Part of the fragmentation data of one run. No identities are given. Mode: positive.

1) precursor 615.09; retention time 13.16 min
# Vs (over 50%)
89.15	133.22	415.67
# S (20 to 50%)
177.29	416.67	615.09
# M (5 to 20%)
87.13	130.22	134.22	221.36	327.53
# W (up to 5%)
371.60

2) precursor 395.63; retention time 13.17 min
# Vs (over 50%)
69.14	81.15	95.18	245.47	263.50	395.63
# S (20 to 50%)
67.12	83.17	89.15	97.20	109.21	121.22	123.24	195.32	327.56	363.57
# M (5 to 20%)
378.71

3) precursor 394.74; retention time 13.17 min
# Vs (over 50%)
89.15	195.32
# S (20 to 50%)
69.14	81.15	83.17	95.18	97.20	133.22	245.47	263.50	327.56	363.57
# M (5 to 20%)
71.16	109.21	133.23	161.29	377.70
# W (up to 5%)
378.71

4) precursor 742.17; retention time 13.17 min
# Vs (over 50%)
742.18
# M (5 to 20%)
267.39	497.80
# W (up to 5%)
97.13	173.54	313.59	485.68	486.69	498.81	579.97	742.03	742.06	742.10

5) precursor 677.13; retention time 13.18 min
# Vs (over 50%)
243.40	311.57	479.85
# S (20 to 50%)
480.85	482.94
# M (5 to 20%)
81.15	95.18	97.20	123.24	173.54	187.32	244.40	266.55	284.58	312.57	313.58	483.94	496.89	500.96	501.97
# W (up to 5%)
109.21	169.29

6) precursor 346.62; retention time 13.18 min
# Vs (over 50%)
300.57	328.59	346.62
# M (5 to 20%)
301.57	310.56	329.59

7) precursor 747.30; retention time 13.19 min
# Vs (over 50%)
89.15	133.22	547.88	747.31
# S (20 to 50%)
177.29	548.88
# M (5 to 20%)
87.13	130.22	131.20	221.36	313.59
# W (up to 5%)
90.15	134.22	175.27	503.81	731.27

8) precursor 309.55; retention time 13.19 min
# Vs (over 50%)
277.49
# S (20 to 50%)
81.15	93.16	151.26
# M (5 to 20%)
59.11	67.12	69.14	79.13	81.11	95.14	107.19	125.22	133.23	161.29	173.54	203.33	309.55

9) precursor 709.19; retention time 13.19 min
# Vs (over 50%)
313.59	709.11	709.20
# M (5 to 20%)
153.24	167.24	227.35	245.38	255.41	273.44	314.59	452.61	483.85	484.86	511.91
# W (up to 5%)
125.22	146.85	171.27	173.54	228.36	233.31	272.42	451.60

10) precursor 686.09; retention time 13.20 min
# Vs (over 50%)
686.09
# M (5 to 20%)
497.80
# W (up to 5%)
173.54	313.58	429.60	430.60	498.81	523.88	685.96	686.20	686.23

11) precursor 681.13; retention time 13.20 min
# Vs (over 50%)
245.38	313.58	314.59	484.85
# S (20 to 50%)
227.35	228.36	246.39	483.85	485.86
# M (5 to 20%)
97.20	125.22	171.27	172.28	173.54	189.30	190.30	315.59
# W (up to 5%)
126.22

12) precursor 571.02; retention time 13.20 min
# Vs (over 50%)
89.15	133.22	371.60
# S (20 to 50%)
177.29	372.60	571.02
# M (5 to 20%)
327.53
# W (up to 5%)
134.22	221.36	283.46

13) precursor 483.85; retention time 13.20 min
# Vs (over 50%)
483.85
# S (20 to 50%)
89.15	97.20	125.22	133.22	189.30	283.46	284.46
# M (5 to 20%)
71.16	81.15	83.17	95.18	109.21	134.22	171.27	177.29	227.35
# W (up to 5%)
466.85	483.89

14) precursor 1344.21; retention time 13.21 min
# Vs (over 50%)
227.35	245.38	313.58	483.85	484.85
# S (20 to 50%)
314.59
# M (5 to 20%)
125.22	173.54	173.55	189.30	228.36	246.39

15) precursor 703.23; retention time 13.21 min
# Vs (over 50%)
89.15	133.22	503.81	703.23
# S (20 to 50%)
177.29	504.81
# M (5 to 20%)
87.13	130.22	134.22	173.54	221.36	459.74
# W (up to 5%)
131.20	283.46

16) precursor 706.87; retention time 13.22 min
# Vs (over 50%)
223.28	285.29	355.42	359.38	415.45
# S (20 to 50%)
91.15	225.27	299.36	313.58	345.32	357.40	360.39	371.47	416.45	419.41	431.50	489.54
# M (5 to 20%)
149.19	173.54	245.38	301.34	356.42

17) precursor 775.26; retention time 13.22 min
# Vs (over 50%)
603.08	604.08
# S (20 to 50%)
290.50	775.26
# M (5 to 20%)
291.50	308.53	313.58	578.06	730.10

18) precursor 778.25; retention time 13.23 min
# Vs (over 50%)
778.25
# S (20 to 50%)
173.54	509.78
# M (5 to 20%)
313.58	314.59	510.78
# W (up to 5%)
86.47	86.47	103.30	109.68	122.96	131.50	133.22	138.77	139.93	158.04	200.99	215.72	228.72	291.48	291.51	596.06

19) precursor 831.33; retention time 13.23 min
# Vs (over 50%)
173.55	605.09	606.10
# S (20 to 50%)
274.49	313.58	366.63	831.33
# M (5 to 20%)
173.54	241.67	260.80	311.57	343.41	365.22	370.59	468.96	527.96	588.06	598.63	634.06	794.33	795.34	796.34

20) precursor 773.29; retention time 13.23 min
# Vs (over 50%)
576.00	773.22
# S (20 to 50%)
251.45	313.58	325.56	577.01
# M (5 to 20%)
125.22	146.85	173.54	175.33	223.43	245.36	266.62	298.43	303.58	314.59	386.58	393.69	692.26	694.69	699.34	746.87

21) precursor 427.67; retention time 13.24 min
# Vs (over 50%)
427.67
# M (5 to 20%)
167.27	173.54	301.44	315.43
# W (up to 5%)
66.72	69.19	74.67	79.31	95.01	101.16	109.21	116.02	189.20	191.37	233.42	254.61	272.60	316.44	317.09	326.69	342.51

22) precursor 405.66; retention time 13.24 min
# Vs (over 50%)
127.24	149.17
# S (20 to 50%)
109.21
# M (5 to 20%)
69.14	71.16	83.17	113.21	128.24	173.54

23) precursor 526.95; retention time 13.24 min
# Vs (over 50%)
89.15	133.22	327.53
# M (5 to 20%)
130.22	177.29	328.53	526.95
# W (up to 5%)
134.22	239.39	283.46

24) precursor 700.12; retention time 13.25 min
# Vs (over 50%)
700.13
# M (5 to 20%)
443.63	497.81	498.81
# W (up to 5%)
173.54	173.55	225.33	313.59	444.64	537.91

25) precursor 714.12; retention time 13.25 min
# Vs (over 50%)
714.12
# M (5 to 20%)
239.33	313.58	497.80	498.81
# W (up to 5%)
85.11	95.18	215.34	453.81	457.62

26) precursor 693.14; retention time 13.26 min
# Vs (over 50%)
495.86
# S (20 to 50%)
137.23	239.36	257.39	313.58	496.86
# M (5 to 20%)
95.18	109.21	119.20	165.25	173.55	240.37	258.40	314.59

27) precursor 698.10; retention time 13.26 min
# Vs (over 50%)
698.11
# M (5 to 20%)
173.54	173.55	497.80	498.81
# W (up to 5%)
86.90	92.56	95.18	109.21	117.78	125.22	223.31	227.54	238.30	311.60	312.61	313.58	325.28	441.61	648.23	698.03	698.35

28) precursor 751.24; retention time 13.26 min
# Vs (over 50%)
313.58	553.96
# S (20 to 50%)
314.59	315.49	535.93	554.96
# M (5 to 20%)
173.54	181.30	195.33	209.32	223.35	237.35	241.38	297.46	495.78	536.94	735.07
# W (up to 5%)
179.32	205.33	259.28	599.10	676.42

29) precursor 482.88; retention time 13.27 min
# Vs (over 50%)
89.15	283.46
# S (20 to 50%)
133.22
# M (5 to 20%)
130.22	177.29	284.46	482.88
# W (up to 5%)
195.32

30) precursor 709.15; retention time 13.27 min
# Vs (over 50%)
313.59
# S (20 to 50%)
167.24	314.59	511.87
# M (5 to 20%)
139.21	173.54	273.41	497.84	512.88	709.20

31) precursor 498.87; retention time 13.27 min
# Vs (over 50%)
170.29	480.84
# S (20 to 50%)
89.15	133.22	283.46	311.57	481.85
# M (5 to 20%)
107.19	121.22	125.22	135.21	142.26	152.26	153.24	155.26	221.32	244.40	284.46	484.03	498.89
# W (up to 5%)
146.85	146.85

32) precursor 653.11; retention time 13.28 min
# Vs (over 50%)
313.58	455.82
# S (20 to 50%)
217.36	456.83
# M (5 to 20%)
97.20	125.22	218.36	239.47	314.59
# W (up to 5%)
95.18

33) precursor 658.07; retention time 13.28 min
# Vs (over 50%)
658.07
# M (5 to 20%)
89.15	133.22	401.58	459.74	497.80
# W (up to 5%)
127.16	173.54	177.29	313.58	402.58	498.81

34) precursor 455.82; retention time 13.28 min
# Vs (over 50%)
455.82
# S (20 to 50%)
97.20	125.22
# M (5 to 20%)
67.12	69.14	71.16	79.13	81.15	83.17	85.19	95.18	107.19	109.21	123.24	143.25	199.33	239.47
# W (up to 5%)
69.10	146.85	146.86	355.82	455.79

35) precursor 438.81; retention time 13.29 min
# Vs (over 50%)
239.39
# S (20 to 50%)
89.15	133.22
# M (5 to 20%)
177.29	240.39
# W (up to 5%)
151.25

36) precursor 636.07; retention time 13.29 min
# Vs (over 50%)
313.58	455.82
# S (20 to 50%)
217.36	456.83	636.04
# M (5 to 20%)
81.15	95.18	97.20	109.21	125.22	201.31	239.47	314.59	439.78
# W (up to 5%)
83.17	218.36

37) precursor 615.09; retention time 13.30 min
# Vs (over 50%)
89.15	133.22	415.67
# S (20 to 50%)
177.29	416.67	615.09
# M (5 to 20%)
87.13	130.22	134.22	221.36	327.53
# W (up to 5%)
173.54	371.60

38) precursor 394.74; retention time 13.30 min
# Vs (over 50%)
89.15	195.32	196.32
# S (20 to 50%)
133.22
# M (5 to 20%)
90.15	134.22	151.25	177.29	197.32
# W (up to 5%)
107.18	178.29

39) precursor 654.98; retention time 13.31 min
# Vs (over 50%)
581.82	637.94
# S (20 to 50%)
525.70	582.82	638.94
# M (5 to 20%)
173.54	313.58	337.36	393.48	457.83	469.58	526.71

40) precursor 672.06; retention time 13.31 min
# Vs (over 50%)
672.06
# M (5 to 20%)
89.15	133.22	443.63	459.74	469.74
# W (up to 5%)
87.13	125.22	146.84	146.85	173.54	177.29	270.70	285.52	311.57	323.43	337.83	470.75	505.89	620.07	622.71	627.27

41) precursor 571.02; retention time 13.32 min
# Vs (over 50%)
89.15	133.22	371.60
# S (20 to 50%)
177.29	372.60	571.02
# M (5 to 20%)
90.15	130.22	134.22	173.54	283.46	327.53
# W (up to 5%)
87.13	553.98

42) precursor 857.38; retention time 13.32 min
# Vs (over 50%)
259.41	313.58	497.88
# S (20 to 50%)
314.59	498.88
# M (5 to 20%)
125.22	203.33	227.35	260.42
# W (up to 5%)
189.30

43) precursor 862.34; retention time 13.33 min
# Vs (over 50%)
313.58
# S (20 to 50%)
505.89	575.97	607.85	661.02	662.02	668.10
# M (5 to 20%)
125.22	167.24	173.54	173.55	227.35	259.32	311.57	406.54	429.64	527.75	605.84	663.03	685.64	702.13	765.14

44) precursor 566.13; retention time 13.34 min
# Vs (over 50%)
282.56	310.62	566.13
# S (20 to 50%)
281.57	299.60	309.63	311.62	327.66
# M (5 to 20%)
203.33	283.56	300.61	328.67	565.93
# W (up to 5%)
173.55

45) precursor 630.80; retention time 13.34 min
# Vs (over 50%)
223.28	299.36	355.42
# S (20 to 50%)
225.27	285.29	356.42	371.47	429.51
# M (5 to 20%)
91.15	114.19	173.54	224.29	297.38	300.36	322.40	359.38	372.47	373.45	430.52
# W (up to 5%)
173.55	286.29	360.39

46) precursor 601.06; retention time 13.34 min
# Vs (over 50%)
89.15	133.22	415.67
# S (20 to 50%)
177.29	601.06
# M (5 to 20%)
87.13	90.15	134.22	173.54	173.55	221.36	327.53	371.59	416.67	560.07	561.08	584.02
# W (up to 5%)
109.21	131.20	227.43	313.58

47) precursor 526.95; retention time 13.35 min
# Vs (over 50%)
89.15	133.22	327.53
# S (20 to 50%)
177.29
# M (5 to 20%)
130.22	239.39	283.46	328.53	509.91	526.95

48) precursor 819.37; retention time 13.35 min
# Vs (over 50%)
313.58	622.09	623.09
# S (20 to 50%)
173.54	173.55	273.46	291.48	314.59	604.06
# M (5 to 20%)
95.18	274.46	311.57	312.57	365.59	383.62	586.03	605.07	819.29
# W (up to 5%)
217.37	455.56	505.89	587.04

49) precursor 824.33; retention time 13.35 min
# Vs (over 50%)
824.34
# M (5 to 20%)
313.58	484.88	497.80	564.03	628.10
# W (up to 5%)
91.59	91.70	146.84	146.85	154.28	173.54	237.46	246.41	345.18	349.54	389.63	475.60	498.81	567.84	568.84	599.10

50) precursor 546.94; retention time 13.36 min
# Vs (over 50%)
173.54	259.41	327.58	511.87	512.87
# S (20 to 50%)
95.18	125.22	173.55	203.33	227.35
# M (5 to 20%)
107.19	109.21	110.96	111.36	121.22	151.25	189.30	235.44	308.60	453.65	510.89	546.88

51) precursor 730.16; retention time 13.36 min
# Vs (over 50%)
730.17
# S (20 to 50%)
173.54
# M (5 to 20%)
83.33	89.28	108.40	110.47	113.21	120.54	125.54	154.28	173.55	309.55	313.59	320.41	366.13	497.80	524.83

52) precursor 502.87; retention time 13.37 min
# Vs (over 50%)
173.54	251.45	283.51
# S (20 to 50%)
155.26	284.51	308.60
# M (5 to 20%)
75.91	85.19	109.21	113.21	135.25	139.25	203.33	223.31	223.43	233.42	252.45	467.80	502.82	502.88
# W (up to 5%)
157.07	203.85

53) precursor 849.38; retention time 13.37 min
# Vs (over 50%)
313.58
# S (20 to 50%)
151.22	173.54	227.35	652.09	653.10
# M (5 to 20%)
105.17	171.27	173.55	189.30	245.38	303.46	311.57	314.59	321.49	395.60	413.63	483.85	484.85	559.95	634.06	635.07

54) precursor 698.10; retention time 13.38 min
# Vs (over 50%)
698.11
# M (5 to 20%)
443.63	495.79	496.79
# W (up to 5%)
173.54	225.33	311.57	444.64	535.89	697.97	698.00	698.04

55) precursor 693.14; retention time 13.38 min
# Vs (over 50%)
259.41	311.57	495.86
# S (20 to 50%)
312.57	496.86
# M (5 to 20%)
97.20	125.22	171.27	189.30	203.33	227.35	260.42

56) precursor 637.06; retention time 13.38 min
# Vs (over 50%)
201.31	313.58	439.78
# S (20 to 50%)
81.15	314.59	440.78
# M (5 to 20%)
127.20
# W (up to 5%)
202.32

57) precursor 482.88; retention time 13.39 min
# Vs (over 50%)
89.15	283.46
# S (20 to 50%)
133.22
# M (5 to 20%)
130.22	177.29	284.46	465.84	482.88
# W (up to 5%)
195.32	239.39

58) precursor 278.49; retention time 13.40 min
# Vs (over 50%)
166.25	167.26	219.27
# S (20 to 50%)
151.21	152.22
# M (5 to 20%)
149.17	173.54	201.25	220.28
# W (up to 5%)
81.15	95.18	109.21	242.31

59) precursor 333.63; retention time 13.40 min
# Vs (over 50%)
89.15	151.25
# S (20 to 50%)
133.22
# M (5 to 20%)
71.16	85.19	130.22	173.54
# W (up to 5%)
59.11	165.22	173.55

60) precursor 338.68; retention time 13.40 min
# Vs (over 50%)
338.68
# S (20 to 50%)
299.36
# M (5 to 20%)
69.14	71.16	81.15	83.17	89.15	95.18	97.20	101.16	107.19	109.21	121.22	123.24	135.25	146.85	146.86	173.54	281.33	283.31	303.61	321.63

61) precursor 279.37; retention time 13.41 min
# Vs (over 50%)
279.37
# S (20 to 50%)
219.27	279.49
# M (5 to 20%)
151.21	152.22	166.25	167.26	173.55
# W (up to 5%)
201.25

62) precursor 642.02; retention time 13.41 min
# Vs (over 50%)
642.02
# M (5 to 20%)
173.55	497.80
# W (up to 5%)
79.80	81.15	83.42	95.18	155.26	173.53	173.54	202.19	224.34	230.72	262.93	313.58	323.42	385.53	438.51	498.81	526.08

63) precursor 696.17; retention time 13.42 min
# Vs (over 50%)
241.38	259.41	313.58	314.59	498.88
# S (20 to 50%)
242.39	260.42	497.88	499.89	696.13
# M (5 to 20%)
81.15	121.22	139.25	173.54	173.55	185.30	203.33	204.33	311.60	315.59	696.08	696.27

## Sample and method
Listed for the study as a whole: Synechococcus, environmental samples
Mass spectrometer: Orbitrap ID-X
Preparation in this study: Solid-phase extraction (PPL) of marine DOM and algal extracts; LC-MS/MS on Orbitrap ID-X, positive mode, data-dependent MS2.
Study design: Interlaboratory comparison of LC-MS analysis of marine dissolved organic matter and algal extracts. Samples include algal extracts (A), a mixture (M), and dilutions/mixtures thereof, with blanks and QC mixes measured in triplicate in positive mode.
Sample: extract: PPL solid-phase extraction; method: Orbitrap ID-X, positive mode, MS2; material: algal extract
Project: DOM Interlab-LCMS 2021 - lab13
MassIVE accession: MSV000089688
